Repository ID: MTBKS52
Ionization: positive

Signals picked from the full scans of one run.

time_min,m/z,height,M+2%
17.35,507.465,2.0e1,-
17.36,581.595,4.3e1,-
17.36,524.525,3.8e1,-
17.36,226.959,1.8e1,-
17.36,700.692,1.7e1,-
17.36,752.535,1.6e1,-
17.37,596.616,4.9e1,-
17.37,662.653,4.2e1,-
17.37,357.270,3.9e1,-
17.37,694.511,3.8e1,-
17.37,630.600,3.8e1,-
17.37,443.333,3.4e1,-
17.37,643.587,2.6e1,-
17.37,860.669,1.9e1,-
17.38,933.543,3.6e1,-
17.38,690.695,3.1e1,-
17.38,569.589,2.4e1,-
17.38,689.676,1.7e1,-
17.38,714.696,1.6e1,-
17.38,555.577,1.6e1,-
17.38,571.487,1.4e1,-
17.39,588.551,4.6e1,-
17.39,548.519,4.4e1,-
17.39,487.371,3.6e1,-
17.39,399.317,3.0e1,-
17.39,313.240,2.6e1,-
17.39,129.992,2.5e1,-
17.39,702.677,2.3e1,-
17.39,273.171,2.3e1,-
17.39,631.615,2.2e1,-
17.39,564.555,6.3e1,-
17.39,632.616,5.9e1,-
17.39,636.645,5.8e1,-
17.39,764.535,4.5e1,-
17.39,588.558,4.1e1,-
17.39,663.476,4.0e1,-
17.39,560.520,3.2e1,-
17.39,573.514,3.0e1,-
17.39,574.531,3.0e1,-
17.39,406.341,2.6e1,-
17.39,492.441,2.2e1,-
17.40,616.579,4.7e1,-
17.40,512.527,3.7e1,-
17.40,508.494,3.2e1,-
17.40,635.641,3.1e1,-
17.40,653.680,2.0e1,-
17.41,522.507,4.1e1,-
17.41,674.662,3.7e1,-
17.41,605.565,3.0e1,-
17.41,532.491,2.5e1,-
17.41,686.664,2.4e1,-
17.41,583.605,2.1e1,-
17.41,493.465,1.9e1,-
17.41,480.444,1.8e1,-
17.42,604.582,5.6e1,-
17.42,610.636,5.0e1,-
17.42,933.527,3.5e1,-
17.42,763.515,3.4e1,-
17.42,623.631,3.3e1,-
17.42,561.527,2.8e1,-
17.42,549.518,2.2e1,-
17.42,341.947,2.1e1,-
17.42,704.710,1.8e1,-
17.43,524.520,4.5e1,-
17.43,452.402,1.7e1,-
17.44,904.528,6.3e1,-
17.44,582.602,5.4e1,-
17.44,540.550,4.6e1,-
17.45,563.527,2.4e1,-
17.45,597.615,2.2e1,-
17.45,725.413,6.3e1,-
17.45,618.605,6.1e1,-
17.45,780.543,5.8e1,-
17.45,764.548,3.7e1,-
17.45,881.500,2.8e1,-
17.45,440.357,2.3e1,-
17.45,661.664,1.9e1,-
17.46,765.447,6.0e1,-
17.46,538.533,4.7e1,-
17.46,630.601,3.7e1,-
17.46,335.268,3.3e1,-
17.46,745.422,2.9e1,-
17.46,796.749,2.9e1,-
17.46,603.567,2.8e1,-
17.46,651.661,2.7e1,-
17.46,625.648,2.5e1,-
17.46,535.505,1.9e1,-
17.47,882.498,3.2e1,-
17.47,385.292,2.9e1,-
17.47,837.601,2.4e1,-
17.47,551.540,2.2e1,-
17.47,965.436,2.1e1,-
17.47,893.502,1.6e1,-
17.48,660.653,5.1e1,-
17.48,548.523,4.6e1,-
17.48,588.548,3.3e1,-
17.48,645.495,2.2e1,-
17.48,585.520,2.2e1,-
17.48,473.357,2.1e1,-
17.48,598.627,2.1e1,-
